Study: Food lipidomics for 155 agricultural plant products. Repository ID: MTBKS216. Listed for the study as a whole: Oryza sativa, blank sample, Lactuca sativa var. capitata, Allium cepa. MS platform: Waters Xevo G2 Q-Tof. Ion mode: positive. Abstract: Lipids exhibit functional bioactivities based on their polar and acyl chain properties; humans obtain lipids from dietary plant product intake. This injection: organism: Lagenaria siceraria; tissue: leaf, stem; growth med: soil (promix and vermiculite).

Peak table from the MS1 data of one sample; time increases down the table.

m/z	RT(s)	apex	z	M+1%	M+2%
267.1695	80	4.5e2	-	-	-
150.0251	80	3.7e2	-	-	-
213.1739	80	4.5e2	-	-	-
191.0736	80	3.5e2	-	-	-
301.1441	80	3.3e2	-	-	-
318.2835	80	3.5e2	-	-	-
227.2024	80	3.2e2	-	-	-
183.1369	81	4.9e2	-	-	-
694.3977	81	6.3e2	-	-	-
477.2808	81	4.6e2	-	-	-
191.0689	81	3.3e2	-	-	-
281.1625	81	9.8e2	1	26	-
171.1465	81	8.3e2	-	-	-
209.0851	81	4.8e2	-	-	-
169.1260	81	3.3e2	-	-	-
188.9584	82	6.6e2	-	-	-
353.2609	82	5.2e2	-	-	-
601.4155	82	4.6e2	-	-	-
150.0207	83	3.6e2	-	-	-
190.9588	83	6.6e2	-	-	-
111.1125	83	3.4e2	-	-	-
476.2745	83	7.2e2	-	-	-
128.1072	83	3.8e2	-	-	-
213.1831	83	3.4e2	-	-	-
258.2824	84	4.1e2	-	-	-
113.0731	84	4.5e2	-	-	-
183.1468	84	3.5e2	-	-	-
602.4311	84	4.0e2	-	-	-
353.2739	84	3.4e2	-	-	-
149.9309	85	9.3e2	-	-	-
365.0834	85	4.2e2	-	-	-
199.1661	85	6.9e2	-	-	-
155.9756	85	4.9e2	-	-	-
188.9584	85	6.6e2	-	-	-
618.4271	85	5.9e2	-	-	-
277.2100	86	4.6e2	-	-	-
599.4066	86	3.8e2	-	-	-
199.1713	86	8.1e2	-	-	-
155.9714	86	3.3e2	-	-	-
619.4359	86	4.3e2	-	-	-
170.1299	86	7.7e2	-	-	-
190.9600	86	5.6e2	-	-	-
618.4428	87	6.0e2	-	-	-
171.1520	88	4.8e2	-	-	-
207.1625	88	3.1e2	-	-	-
149.9269	88	4.7e2	-	-	-
426.3058	88	4.7e2	-	-	-
316.2780	89	4.3e2	-	-	-
602.4134	89	4.2e2	-	-	-
227.2004	89	3.9e2	-	-	-
147.9307	89	9.1e2	-	-	-
213.1848	89	4.4e2	-	-	-
277.2171	89	3.3e2	-	-	-
114.0905	90	3.3e2	-	-	-
498.3195	90	4.0e2	-	-	-
213.1808	90	3.8e2	-	-	-
407.3158	90	3.7e2	-	-	-
171.1479	90	9.3e2	-	-	-
618.4317	90	7.6e2	-	-	-
144.9827	90	3.3e2	-	-	-
128.1073	91	4.8e2	-	-	-
553.2782	91	3.5e2	-	-	-
560.3872	91	3.2e2	-	-	-
546.3644	91	8.9e2	-	-	-
149.9264	91	8.2e2	-	-	-
538.3067	91	6.6e2	-	-	-
602.4280	91	5.0e2	-	-	-
129.1020	91	3.3e2	-	-	-
261.2198	92	7.6e2	-	-	-
832.6282	92	3.7e2	-	-	-
560.3614	92	3.4e2	-	-	-
155.9717	92	4.3e2	-	-	-
515.3161	92	3.8e2	-	-	-
832.5886	92	3.7e2	-	-	-
335.2553	92	7.1e2	-	-	-
574.4016	93	8.0e2	-	-	-
149.0233	93	6.6e2	-	-	-
185.1503	93	5.7e2	-	-	-
1037.0916	93	3.7e2	-	-	-
379.2814	94	9.2e2	-	-	-
149.9342	94	6.5e2	-	-	-
261.2232	94	4.9e2	-	-	-
391.2667	94	4.7e2	-	-	-
1037.8116	94	8.0e2	-	-	-
382.2990	94	6.7e2	-	-	-
498.3108	94	4.0e2	-	-	-
1038.3108	94	3.8e2	-	-	-
213.1828	94	3.3e2	-	-	-
114.0920	94	3.2e2	-	-	-
602.4220	94	6.0e2	-	-	-
316.2850	94	5.7e2	1	22	-
498.3042	94	3.3e2	-	-	-
297.2010	94	3.1e2	-	-	-
1382.4335	95	3.7e2	-	-	-
188.9553	95	8.1e2	-	-	-
365.0773	95	3.2e2	-	-	-
1036.8217	95	1.3e3	2	194	-
147.9282	95	7.9e2	-	-	-
169.1332	96	6.8e2	-	-	-
1383.1045	96	3.4e2	-	-	-
584.4256	96	3.2e2	-	-	-
316.2810	96	4.5e2	-	-	-
297.2069	96	4.3e2	-	-	-
379.2755	96	5.1e2	-	-	-
1382.7826	96	3.5e2	-	-	-
521.3389	96	1.3e3	1	31	-
190.9572	96	7.9e2	-	-	-
199.1724	96	6.0e2	-	-	-
619.4302	96	4.1e2	-	-	-
207.1569	96	3.6e2	-	-	-
365.0838	97	3.4e2	-	-	-
149.9302	97	9.5e2	-	-	-
261.2190	97	4.0e2	-	-	-
144.9814	97	3.8e2	-	-	-
111.0840	97	3.8e2	-	-	-
585.4201	97	3.4e2	-	-	-
241.2141	97	3.3e2	-	-	-
600.4180	97	3.2e2	-	-	-
602.4230	97	7.4e2	-	-	-
533.3505	97	7.2e2	-	-	-
316.2864	97	5.2e2	-	-	-
155.1065	97	4.0e2	-	-	-
1041.0797	97	3.4e2	-	-	-
688.4958	97	4.9e2	-	-	-
584.4178	98	4.2e2	-	-	-
583.4256	98	5.8e2	-	-	-
444.3123	98	3.6e2	-	-	-
301.2148	98	6.5e2	-	-	-
1041.3355	98	3.2e2	-	-	-
188.9578	98	7.5e2	-	-	-
337.2753	98	4.3e2	-	-	-
479.3011	98	3.2e2	-	-	-
171.1448	99	8.8e2	-	-	-
284.3294	99	5.9e2	-	-	-
328.2885	99	5.3e2	-	-	-
190.9543	99	6.7e2	-	-	-
601.4217	99	1.4e3	-	-	-
478.2913	99	1.3e3	-	-	-
583.4141	99	8.1e2	-	-	-
599.4157	100	4.6e2	-	-	-
181.0479	100	4.5e2	-	-	-
284.3348	100	3.3e2	-	-	-
199.1700	100	5.2e2	-	-	-
227.2032	100	5.1e2	-	-	-
241.2052	100	4.3e2	-	-	-
404.2411	100	5.9e2	-	-	-
668.0691	100	3.4e2	-	-	-
329.1577	101	5.1e2	-	-	-
128.1091	101	3.4e2	-	-	-
403.2285	101	1.3e3	-	-	-
585.4313	101	4.2e2	-	-	-
149.0230	101	5.7e2	-	-	-
1180.3533	101	3.2e2	-	-	-
170.1311	101	6.0e2	-	-	-
171.1446	102	8.0e2	-	-	-
381.2932	102	7.1e2	-	-	-
183.1445	102	5.0e2	-	-	-
111.0903	102	4.5e2	-	-	-
344.3105	102	4.3e2	-	-	-
602.4362	102	8.9e2	-	-	-
181.1216	102	6.3e2	-	-	-
343.3007	102	5.5e2	-	-	-
409.2912	102	4.3e2	-	-	-
279.1547	102	3.8e2	-	-	-
144.9823	102	3.7e2	-	-	-
644.4808	103	5.9e2	1	21	-
114.0918	103	4.2e2	-	-	-
149.0181	103	8.6e2	-	-	-
885.2610	103	3.4e2	-	-	-
674.4439	103	4.6e2	-	-	-
583.4067	103	7.8e2	1	41	-
228.2304	103	6.8e2	-	-	-
300.2839	103	4.0e2	-	-	-
304.2962	104	5.6e2	-	-	-
188.9582	104	5.8e2	-	-	-
199.1712	105	6.6e2	-	-	-
301.2087	105	5.7e2	-	-	-
190.9552	105	8.2e2	-	-	-
129.1028	105	6.2e2	-	-	-
538.3398	105	4.6e2	-	-	-
1034.3258	105	5.5e2	-	-	-
128.1054	105	5.9e2	-	-	-
444.3055	105	3.5e2	-	-	-
1032.8181	106	1.2e3	-	-	-
326.3759	106	8.6e2	1	30	-
556.4482	106	6.2e2	-	-	-
585.4239	106	9.3e2	-	-	-
584.4204	106	3.4e2	-	-	-
147.9334	107	6.6e2	-	-	-
226.1619	107	3.8e2	-	-	-
169.1305	107	5.0e2	-	-	-
600.4221	108	6.5e2	-	-	-
1037.3284	108	4.5e2	-	-	-
512.4024	108	3.8e2	-	-	-
318.2955	108	3.4e2	-	-	-
275.1575	108	5.4e2	-	-	-
1037.0912	108	3.5e2	-	-	-
784.4836	108	3.2e2	-	-	-
111.1131	108	4.5e2	-	-	-
149.9309	109	1.0e3	-	-	-
